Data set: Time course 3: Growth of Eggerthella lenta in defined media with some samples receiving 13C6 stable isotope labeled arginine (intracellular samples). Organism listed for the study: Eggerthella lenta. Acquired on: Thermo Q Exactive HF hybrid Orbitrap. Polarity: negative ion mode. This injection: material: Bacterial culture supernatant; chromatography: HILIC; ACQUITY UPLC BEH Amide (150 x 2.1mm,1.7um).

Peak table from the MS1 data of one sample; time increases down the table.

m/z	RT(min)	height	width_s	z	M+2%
127.0401	1.61	2.2e4	5	-	-
190.9206	1.61	2.1e4	8	-	-
251.0412	1.61	1.6e4	7	-	-
145.0506	1.62	2.9e4	6	-	-
102.9336	1.62	1.9e4	27	-	-
158.9392	1.62	1.9e4	12	-	-
235.0210	1.62	1.8e4	5	-	-
167.9318	1.63	1.0e5	5	-	-
124.8913	1.63	1.8e4	21	-	-
193.9268	1.63	1.6e4	7	-	-
178.9161	1.63	1.5e4	5	-	-
185.0933	1.63	1.4e4	20	-	-
91.0194	1.64	5.5e4	29	-	-
115.0765	1.64	5.4e4	6	-	-
131.0647	1.64	5.3e4	7	-	-
169.9288	1.64	3.1e4	6	-	-
146.9703	1.64	2.9e4	25	-	-
157.8630	1.64	1.9e4	5	-	-
183.9058	1.64	1.9e4	5	-	-
356.8293	1.64	1.9e4	50	-	-
259.9306	1.64	1.6e4	11	-	-
145.8623	1.64	1.5e4	10	-	-
143.0538	1.64	1.4e4	46	-	-
190.8828	1.65	2.9e4	21	-	-
222.9645	1.65	2.3e4	9	-	-
129.0194	1.66	9.3e4	6	-	-
321.9039	1.66	1.4e4	35	-	-
213.9941	1.67	1.9e5	11	-	-
283.9633	1.67	8.3e4	9	-	-
85.0659	1.67	8.0e4	9	-	-
115.0037	1.67	7.6e4	6	-	-
277.0019	1.67	5.6e4	9	-	-
310.9823	1.67	5.0e4	9	-	-
215.0329	1.67	4.3e4	10	-	-
328.0623	1.67	3.9e4	6	-	-
256.9446	1.67	3.2e4	8	-	-
363.0754	1.67	2.5e4	6	-	-
232.0231	1.67	2.4e4	8	-	-
271.1362	1.67	2.3e4	6	-	-
229.0009	1.67	2.0e4	8	-	-
298.9837	1.67	1.9e4	12	-	-
113.0608	1.67	1.9e4	6	-	-
234.9923	1.67	1.7e4	8	-	-
166.8333	1.67	1.4e4	41	-	-
128.0380	1.67	1.4e4	5	-	-
255.9364	1.69	1.4e5	9	-	-
199.0589	1.69	7.0e4	10	-	-
285.9604	1.69	2.3e4	10	-	-
265.9652	1.69	2.2e4	10	-	-
271.9996	1.70	1.0e5	8	1	-
220.9675	1.70	7.0e4	9	-	-
247.9865	1.70	4.4e4	9	-	-
275.9940	1.70	3.6e4	9	-	-
282.9554	1.70	3.5e4	8	-	-
214.9939	1.70	2.3e4	10	-	-
131.0740	1.71	1.9e5	6	1	34
131.0998	1.71	1.5e5	8	1	-
257.9335	1.71	8.4e4	9	-	-
131.0774	1.71	6.8e4	7	-	-
366.8576	1.71	6.4e4	69	-	-
216.0490	1.71	4.4e4	9	-	-
157.0677	1.71	4.4e4	9	-	-
232.9966	1.71	3.5e4	10	-	-
376.9269	1.71	3.2e4	9	-	-
341.8360	1.71	2.8e4	51	-	-
315.9479	1.71	2.5e4	9	-	-
244.0046	1.71	1.9e4	11	-	-
118.9264	1.71	1.9e4	4	-	-
258.9414	1.71	1.9e4	8	-	-
312.9826	1.71	1.9e4	10	-	-
270.9430	1.71	1.7e4	26	-	-
187.0064	1.71	1.7e4	9	-	-
285.1322	1.71	1.6e4	6	-	-
300.9200	1.71	1.5e4	8	-	-
214.8244	1.71	1.4e4	10	-	-
159.0664	1.72	8.2e4	4	-	-
293.9921	1.72	3.4e4	10	-	-
203.0734	1.72	3.3e4	11	-	-
231.8665	1.72	3.1e4	34	-	-
190.9793	1.72	2.6e4	6	-	-
214.8214	1.72	1.7e4	50	-	-
378.9275	1.72	1.5e4	8	-	-
339.8386	1.74	6.0e4	70	-	-
131.0825	1.74	4.6e4	53	-	-
146.9054	1.74	2.8e4	43	-	-
187.8132	1.74	1.8e4	71	-	-
292.9843	1.74	1.6e4	11	-	-
102.9335	1.74	1.4e4	3	-	-
131.0616	1.75	1.8e4	9	-	-
137.0357	1.77	1.4e5	5	-	-
93.0459	1.77	1.8e4	4	-	-
103.0402	1.80	5.7e4	4	-	-
173.0820	1.80	3.7e4	4	-	-
131.0454	1.81	4.1e4	4	-	-
337.8615	1.81	1.5e4	10	-	-
127.0149	1.81	1.4e4	42	-	-
275.9065	1.82	2.5e4	10	-	-
231.8709	1.82	2.3e4	7	-	-
327.8593	1.82	1.7e4	7	-	-
315.8932	1.82	1.7e4	12	-	-
